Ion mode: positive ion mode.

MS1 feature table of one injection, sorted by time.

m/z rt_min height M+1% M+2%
339.999 8.29 8.5e1 - -
182.963 8.29 6.8e1 - -
341.997 8.30 7.4e1 - -
256.080 8.30 5.0e1 - -
111.520 8.30 4.5e1 - -
186.983 8.30 8.7e1 - -
465.681 8.30 7.7e1 55 -
256.082 8.31 6.4e1 17 -
199.134 8.31 5.9e1 - -
140.995 8.32 8.4e1 - -
338.023 8.35 4.7e1 - -
186.976 8.36 8.0e1 - -
147.935 8.37 1.0e2 - -
141.957 8.37 5.3e1 - -
472.669 8.38 4.4e1 - -
599.263 8.38 4.2e1 51 -
236.097 8.40 1.1e2 - -
281.173 8.40 9.2e1 - -
154.968 8.40 7.1e1 - -
114.959 8.41 4.1e1 - -
140.988 8.46 1.1e2 - -
100.957 8.46 4.3e1 - -
265.103 8.52 4.4e1 - -
142.993 8.54 4.5e1 - -
100.012 8.55 1.3e2 - -
125.966 8.55 6.7e1 - -
515.180 8.56 8.7e1 57 -
186.981 8.57 7.2e1 - -
516.182 8.57 5.7e1 - -
100.959 8.57 4.2e1 - -
182.963 8.57 6.2e1 - -
637.270 8.57 5.2e1 - -
236.165 8.58 7.2e1 - -
265.109 8.60 4.6e1 - -
221.176 8.61 1.0e2 - -
140.995 8.63 8.9e1 - -
111.521 8.66 4.1e1 - -
516.183 8.66 4.1e1 - -
488.658 8.71 1.7e2 - -
489.160 8.74 1.0e2 57 -
